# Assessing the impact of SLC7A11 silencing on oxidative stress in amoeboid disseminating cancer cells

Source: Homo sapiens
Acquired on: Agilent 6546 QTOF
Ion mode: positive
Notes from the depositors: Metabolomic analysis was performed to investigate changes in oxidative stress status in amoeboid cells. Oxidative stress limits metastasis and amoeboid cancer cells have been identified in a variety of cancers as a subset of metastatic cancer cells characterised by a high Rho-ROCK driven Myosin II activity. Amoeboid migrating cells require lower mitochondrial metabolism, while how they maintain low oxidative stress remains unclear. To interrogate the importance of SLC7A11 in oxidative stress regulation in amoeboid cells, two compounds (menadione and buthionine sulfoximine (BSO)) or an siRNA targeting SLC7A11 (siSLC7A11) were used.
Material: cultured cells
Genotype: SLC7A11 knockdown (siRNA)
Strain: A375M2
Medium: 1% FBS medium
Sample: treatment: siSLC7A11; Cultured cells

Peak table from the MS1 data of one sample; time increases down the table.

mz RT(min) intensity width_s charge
822.310 10.71 6.2e3 11 -
822.487 10.71 5.7e3 8 -
295.112 10.71 5.6e3 6 -
896.851 10.71 5.5e3 8 2
291.093 10.72 1.4e4 6 -
776.738 10.72 7.3e3 9 -
1121.069 10.72 5.9e3 4 -
144.064 10.72 5.4e3 4 -
996.496 10.72 5.2e3 7 -
822.246 10.72 5.2e3 10 -
251.101 10.74 1.6e4 5 -
214.926 10.74 1.5e4 13 -
127.086 10.74 1.2e4 4 -
301.111 10.74 1.2e4 5 -
471.057 10.74 9.5e3 4 -
113.070 10.74 8.9e3 5 -
815.415 10.74 8.8e3 9 -
395.104 10.74 8.1e3 13 -
931.813 10.74 7.5e3 16 -
815.328 10.74 7.2e3 7 -
166.046 10.74 7.1e3 14 -
931.881 10.74 6.9e3 9 -
897.159 10.74 6.8e3 8 -
897.056 10.74 6.8e3 11 -
197.007 10.74 6.0e3 4 -
382.102 10.76 1.2e4 5 -
428.228 10.76 7.9e3 4 -
996.511 10.76 6.3e3 8 -
998.305 10.76 6.1e3 8 -
931.748 10.76 6.1e3 12 -
996.280 10.76 6.0e3 8 -
1120.816 10.76 5.2e3 7 -
265.103 10.77 9.7e3 11 -
873.762 10.77 6.1e3 13 -
822.367 10.77 6.0e3 10 -
873.516 10.77 5.8e3 12 -
200.928 10.77 5.3e3 24 -
896.752 10.79 6.2e3 7 -
374.915 10.81 5.2e3 22 -
260.183 10.84 1.6e4 4 -
632.785 10.84 6.1e3 21 -
919.906 10.89 1.5e4 12 -
921.256 10.89 1.5e4 7 -
921.202 10.89 1.2e4 10 2
928.846 10.89 1.1e4 5 -
876.304 10.89 1.1e4 12 -
921.993 10.89 1.0e4 11 -
921.771 10.89 8.6e3 7 3
968.531 10.91 2.2e4 11 -
920.055 10.91 2.2e4 8 1
1022.226 10.91 2.0e4 12 1
876.339 10.91 1.5e4 9 1
968.583 10.91 1.5e4 13 1
1023.449 10.91 1.4e4 11 -
920.159 10.91 1.4e4 10 1
876.202 10.91 1.4e4 8 3
876.291 10.91 1.4e4 9 -
836.553 10.91 1.4e4 10 -
1021.951 10.91 1.3e4 6 3
1082.122 10.91 1.3e4 10 -
1023.559 10.91 1.3e4 9 1
1023.283 10.91 1.3e4 6 -
877.486 10.91 1.2e4 8 -
876.384 10.91 1.2e4 9 1
836.507 10.91 1.1e4 11 -
836.418 10.91 1.1e4 8 -
922.202 10.91 1.1e4 6 -
1023.387 10.91 1.1e4 9 -
1082.475 10.91 1.1e4 9 -
921.452 10.91 9.7e3 7 1
1022.259 10.91 9.5e3 8 -
921.843 10.91 9.4e3 4 -
1149.876 10.91 9.2e3 7 -
977.741 10.91 9.1e3 9 -
968.163 10.91 9.0e3 10 -
985.515 10.91 8.6e3 4 -
985.687 10.91 8.5e3 8 -
921.409 10.91 8.5e3 8 -
970.852 10.91 8.4e3 8 -
1149.815 10.91 7.8e3 6 -
1032.103 10.91 7.3e3 5 -
968.320 10.92 2.0e4 8 -
968.427 10.92 1.9e4 11 1
701.488 10.92 1.9e4 5 -
919.958 10.92 1.8e4 8 -
920.106 10.92 1.8e4 11 -
968.480 10.92 1.7e4 11 1
968.265 10.92 1.7e4 11 -
209.090 10.92 1.6e4 6 -
1022.058 10.92 1.5e4 13 3
919.853 10.92 1.3e4 13 2
836.461 10.92 1.2e4 6 -
1082.416 10.92 1.2e4 5 1
876.147 10.92 1.2e4 6 3
1023.399 10.92 1.2e4 8 -
1082.300 10.92 1.2e4 10 -
1022.452 10.92 1.2e4 11 -
921.308 10.92 1.2e4 5 -
101.070 10.92 1.2e4 4 -
970.738 10.92 1.1e4 19 -
